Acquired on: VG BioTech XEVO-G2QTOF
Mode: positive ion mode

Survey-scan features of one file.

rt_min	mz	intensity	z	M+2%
3.75	932.155	2.3e1	-	-
4.14	288.066	7.8e1	-	-
4.46	834.283	3.0e2	1	-
4.50	648.202	2.6e2	-	-
4.53	509.170	9.5e1	-	-
4.53	492.176	4.4e1	-	-
4.68	632.209	5.2e2	1	-
4.69	630.189	1.2e2	-	-
4.77	818.282	4.8e2	1	-
4.82	274.106	7.4e1	-	-
4.83	834.286	7.5e2	-	-
4.83	835.261	1.3e2	-	-
4.83	274.098	8.3e1	-	-
4.83	835.305	1.2e2	-	-
4.85	834.272	3.5e2	-	-
4.89	777.271	4.9e2	-	-
5.05	509.176	4.0e2	-	-
5.05	509.205	2.0e2	-	-
5.06	528.206	1.6e2	-	-
5.11	492.166	1.4e2	-	-
5.17	197.101	3.7e1	-	-
5.23	171.079	7.7e1	-	-
5.26	493.189	4.6e2	-	-
5.30	592.158	3.7e2	-	-
5.30	159.081	3.8e1	-	-
5.31	493.190	4.0e2	-	-
5.31	475.171	2.1e2	-	-
5.43	527.193	1.0e3	-	-
5.48	500.197	8.4e1	-	-
5.49	499.201	2.0e2	-	-
5.49	482.191	5.3e1	-	-
5.53	607.155	7.9e1	-	-
5.54	491.176	4.1e1	-	-
5.68	510.179	6.6e1	-	-
5.69	510.191	6.7e1	-	-
5.70	509.174	3.4e2	-	-
5.70	528.210	7.7e1	-	-
5.71	527.178	2.3e2	-	-
5.72	512.184	4.3e1	-	-
5.72	527.204	1.3e2	-	-
5.81	465.197	9.5e1	-	-
5.83	483.201	1.5e3	-	-
5.83	485.211	1.0e2	-	-
5.88	466.198	4.8e1	-	-
6.33	509.178	8.3e2	-	-
6.60	494.181	1.2e2	-	-
6.61	493.190	2.7e2	-	-
6.62	493.182	4.5e2	-	-
7.71	493.193	1.4e2	-	-
7.72	511.195	5.3e2	1	-
11.88	108.904	5.4e1	-	-
11.90	147.929	2.0e2	-	-
11.91	149.930	1.9e2	-	-
11.91	106.905	5.9e1	-	-
13.05	97.967	3.7e1	-	-
13.18	97.967	6.6e1	-	-
13.41	97.966	6.1e1	-	-
13.49	141.962	7.8e1	-	-
13.57	141.958	1.7e2	-	-
13.62	97.970	1.7e2	-	-
13.64	97.967	1.2e2	-	-
13.65	141.958	1.4e2	-	-
13.72	97.969	1.6e2	-	-
13.75	141.953	7.1e1	-	-
13.82	141.957	1.1e2	-	-
13.91	97.972	1.1e2	-	-
13.96	97.968	1.8e2	-	-
14.01	141.959	1.2e2	-	-
14.07	97.967	8.6e1	-	-
14.15	97.969	1.2e2	-	-
14.17	141.957	8.0e1	-	-
14.18	141.961	7.4e1	-	-
14.28	97.970	6.0e1	-	-
14.31	97.967	8.5e1	-	-
14.31	141.956	5.5e1	-	-
14.33	96.961	3.8e1	-	-
14.46	97.970	8.7e1	-	-
14.51	97.967	1.6e2	-	-
14.55	97.971	8.2e1	-	-
14.57	141.955	5.5e1	-	-
14.65	97.967	1.6e2	-	-
14.76	141.962	7.9e1	-	-
14.78	97.968	8.2e1	-	-
14.83	97.971	6.7e1	-	-
